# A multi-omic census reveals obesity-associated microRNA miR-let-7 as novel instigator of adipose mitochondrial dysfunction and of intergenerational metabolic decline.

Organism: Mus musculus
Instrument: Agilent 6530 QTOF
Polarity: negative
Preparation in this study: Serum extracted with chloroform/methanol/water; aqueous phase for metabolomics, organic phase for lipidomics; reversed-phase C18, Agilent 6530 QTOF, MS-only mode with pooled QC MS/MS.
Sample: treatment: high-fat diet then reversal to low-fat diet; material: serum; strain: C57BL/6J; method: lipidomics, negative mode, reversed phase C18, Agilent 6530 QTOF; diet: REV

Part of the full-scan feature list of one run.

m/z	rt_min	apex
824.579	5.53	5.1e3
822.579	5.53	4.3e3
764.523	5.54	1.7e5
846.528	5.55	1.5e4
841.613	5.59	3.8e3
826.595	5.61	8.9e3
726.588	5.61	8.5e3
982.597	5.61	6.1e3
850.598	5.61	3.8e3
786.609	5.62	7.2e3
223.020	5.63	3.2e4
381.009	5.63	6.0e3
353.342	5.63	4.1e3
305.023	5.64	2.1e4
387.026	5.66	7.8e3
463.011	5.67	4.1e3
239.097	5.67	3.8e3
698.513	5.68	1.1e4
828.517	5.70	2.3e4
746.513	5.71	1.5e5
716.523	5.72	7.3e3
804.516	5.73	1.3e4
1008.613	5.73	6.1e3
722.513	5.74	8.4e4
852.611	5.75	9.2e3
536.504	5.75	6.0e3
700.526	5.75	4.0e3
626.537	5.76	3.8e3
596.525	5.77	5.6e4
926.610	5.77	3.2e4
748.527	5.78	6.7e4
830.553	5.78	7.5e3
1630.199	5.79	7.2e3
844.608	5.80	6.0e5
770.570	5.80	1.0e4
874.617	5.80	5.2e3
724.525	5.82	1.9e4
898.586	5.82	7.1e3
644.528	5.83	5.3e3
1654.199	5.83	4.8e3
832.602	5.83	4.4e3
234.976	5.83	3.7e3
892.607	5.84	1.4e5
898.608	5.85	7.1e3
974.610	5.85	6.0e3
772.529	5.86	3.7e4
922.586	5.86	5.7e3
752.601	5.86	3.9e3
868.608	5.87	5.3e5
1678.198	5.87	5.2e3
794.570	5.87	9.2e3
854.578	5.87	5.3e3
872.618	5.88	5.1e3
950.610	5.90	2.5e4
817.641	5.91	4.7e3
750.537	5.92	8.7e3
591.425	5.92	8.7e3
804.611	5.92	5.7e3
1032.613	5.94	4.7e3
778.618	5.97	4.0e3
742.538	5.98	4.1e4
824.543	5.99	8.1e3
820.605	6.00	1.6e4
895.624	6.00	1.0e4
449.360	6.01	3.8e3
598.540	6.02	7.3e3
367.358	6.02	1.8e4
843.658	6.02	1.6e4
790.538	6.03	4.6e4
563.434	6.04	4.2e3
766.539	6.05	1.6e5
848.543	6.05	2.6e4
930.555	6.05	4.0e3
952.624	6.07	2.0e4
870.622	6.07	1.4e5
1034.627	6.09	6.1e3
700.528	6.10	6.1e3
473.399	6.11	3.9e4
561.452	6.13	4.4e3
858.623	6.15	8.2e3
1010.628	6.18	6.1e3
772.583	6.18	3.9e3
846.623	6.20	1.7e5
894.622	6.20	2.2e4
928.625	6.21	2.3e4
882.622	6.21	3.9e3
1011.632	6.21	3.7e3
915.601	6.23	4.8e3
869.668	6.25	2.0e4
854.628	6.29	4.1e3
754.619	6.30	4.3e4
814.640	6.30	3.6e4
845.638	6.30	4.8e3
790.593	6.31	4.3e3
831.654	6.31	3.9e3
487.378	6.31	7.3e3
381.373	6.33	8.2e3
896.639	6.34	1.4e4
561.451	6.35	5.1e3
726.544	6.36	1.1e4
857.670	6.36	7.5e3
744.554	6.38	4.4e3
774.544	6.39	8.1e4
856.549	6.39	1.3e4
871.660	6.40	6.1e3
780.635	6.40	6.0e4
840.656	6.40	4.8e4
922.658	6.40	1.2e4
817.625	6.40	7.1e3
832.548	6.41	1.1e4
750.544	6.42	6.4e4
872.639	6.42	2.1e4
728.559	6.43	1.2e4
818.613	6.43	6.5e3
816.635	6.45	1.4e4
940.585	6.45	4.1e3
776.559	6.46	7.1e4
858.566	6.46	1.2e4
624.556	6.47	9.3e3
874.645	6.48	4.1e3
752.558	6.49	4.3e4
834.562	6.49	7.6e3
754.576	6.49	5.6e3
954.643	6.50	4.4e3
621.473	6.51	6.8e3
858.665	6.51	3.8e3
842.669	6.55	2.6e4
897.645	6.56	7.5e3
844.636	6.60	4.3e3
845.674	6.60	6.3e4
605.477	6.60	2.8e4
1009.680	6.60	4.6e3
778.573	6.61	1.2e4
927.678	6.61	1.2e4
920.642	6.61	7.3e3
806.650	6.62	2.4e4
948.675	6.62	4.9e3
866.671	6.63	1.9e4
768.635	6.66	2.0e4
828.658	6.66	1.7e4
882.639	6.67	4.7e3
860.675	6.67	3.9e3
871.690	6.68	1.0e5
800.661	6.68	2.5e4
848.647	6.68	6.6e3
910.659	6.68	4.1e3
953.693	6.69	1.7e4
1035.695	6.69	6.9e3
1117.699	6.69	4.0e3
797.653	6.69	3.9e3
650.571	6.70	4.3e3
798.649	6.71	6.9e3
794.650	6.74	1.2e4
908.654	6.74	3.9e3
826.677	6.74	1.9e4
854.672	6.74	1.0e4
728.560	6.78	4.2e3
670.598	6.78	3.8e3
830.667	6.79	8.2e3
824.660	6.81	4.1e3
730.574	6.82	8.9e3
395.389	6.82	7.9e3
874.661	6.84	8.1e3
676.587	6.84	5.3e3
579.393	6.94	5.2e3
859.688	6.96	1.2e4
874.682	6.96	6.0e3
782.651	6.98	1.8e5
842.672	6.98	1.4e5
896.644	6.98	4.7e4
818.627	6.98	4.7e4
902.693	6.98	8.1e3
924.675	6.98	4.1e4
873.687	6.98	1.2e4
942.641	6.98	9.4e3
864.652	6.98	8.1e3
828.656	6.98	7.8e3
1173.760	6.98	5.5e3
814.677	7.00	5.4e3
854.671	7.04	5.3e3
929.709	7.04	4.0e3
808.666	7.05	1.0e5
868.688	7.05	7.9e4
844.655	7.05	3.7e4
922.659	7.05	2.7e4
968.650	7.05	6.7e3
950.691	7.06	2.2e4
802.575	7.06	1.2e4
898.691	7.06	1.1e4
890.669	7.06	5.1e3
928.705	7.07	5.4e3
778.574	7.11	1.3e4
756.590	7.11	5.3e3
804.590	7.13	1.6e4
886.596	7.15	3.8e3
780.590	7.17	2.0e4
862.594	7.17	4.7e3
706.561	7.17	4.2e3
592.565	7.18	3.7e3
652.587	7.18	2.6e4
628.543	7.18	8.1e3
1175.775	7.20	9.7e3
655.567	7.27	6.8e3
806.603	7.27	3.9e3
681.585	7.27	6.5e3
678.603	7.29	5.2e4
654.563	7.29	1.4e4
618.581	7.29	6.8e3
656.560	7.29	6.0e3
708.613	7.29	4.1e3
873.705	7.30	2.5e4
732.576	7.30	8.1e3
955.709	7.30	6.3e3
856.687	7.32	2.3e4
832.642	7.32	8.4e3
796.666	7.32	3.0e4
938.691	7.32	6.6e3
859.672	7.32	4.7e3
828.692	7.33	9.8e3
910.662	7.33	7.9e3
694.634	7.46	3.9e3
752.601	7.47	8.7e3
668.616	7.47	4.3e3
698.629	7.48	1.9e4
638.607	7.48	1.2e4
674.585	7.49	7.3e3
723.562	7.49	4.6e3
758.604	7.50	8.1e3
680.589	7.51	7.7e3
701.605	7.51	4.8e3
682.581	7.51	4.2e3
704.618	7.51	2.3e4
707.598	7.51	3.9e3
666.606	7.55	1.1e4
702.602	7.55	4.1e3
700.604	7.56	8.6e3
727.624	7.56	4.4e3
724.644	7.56	2.1e4
778.617	7.56	9.7e3
664.623	7.57	1.3e4
668.588	7.61	4.0e3
692.618	7.63	1.0e4
873.684	7.64	1.1e4
900.713	7.64	5.6e3
810.682	7.65	5.3e4
870.703	7.65	3.9e4
846.659	7.65	1.9e4
924.675	7.66	1.5e4
952.706	7.66	1.2e4
970.666	7.66	5.4e3
984.741	7.70	4.1e3
960.741	7.71	3.8e3
652.623	7.80	1.1e4
688.601	7.81	5.9e3
766.617	7.81	5.0e3
712.645	7.82	1.6e4
529.462	7.83	3.0e5
986.758	7.83	4.6e3
680.619	7.85	2.2e5
666.603	7.85	7.4e3
656.574	7.86	4.8e4
620.597	7.86	2.8e4
734.591	7.86	1.3e4
682.624	7.88	3.5e4
711.627	7.90	4.4e3
706.635	7.94	1.9e5
682.596	7.94	5.3e4
646.612	7.94	2.3e4
736.643	7.94	8.1e3
692.619	7.94	7.3e3
760.606	7.95	1.6e4
709.615	7.95	2.3e4
527.445	8.04	5.1e4
658.586	8.06	3.8e3
682.626	8.07	1.5e4
729.638	8.12	4.9e3
702.615	8.13	8.7e3
726.660	8.14	2.4e4
780.632	8.14	9.1e3
666.639	8.14	1.5e4
709.648	8.16	6.6e3
752.675	8.18	4.4e3
1012.774	8.19	5.2e3
694.634	8.19	4.3e4
670.589	8.19	1.3e4
697.617	8.19	6.6e3
634.613	8.19	6.2e3
748.607	8.20	5.0e3
988.774	8.21	4.5e3
248.960	8.33	4.9e3
740.675	8.44	3.7e3
709.019	8.48	5.1e3
708.650	8.50	1.0e5
684.606	8.50	2.9e4
711.633	8.51	1.5e4
648.629	8.51	1.3e4
762.622	8.51	1.2e4
738.662	8.52	5.7e3
224.024	8.62	4.5e3
724.679	8.68	4.1e3
711.665	8.69	3.8e3
754.691	8.72	3.8e3
738.696	8.96	6.0e3
538.998	9.82	3.7e3
775.611	10.65	3.8e3
265.147	11.13	5.7e3
305.214	11.18	6.1e3
277.183	11.31	3.8e3
288.013	12.73	3.7e3
288.012	13.28	4.9e3
288.008	13.42	5.4e3
288.012	13.50	5.2e3
288.010	14.13	5.8e3
288.013	14.22	5.4e3
288.012	14.38	5.4e3
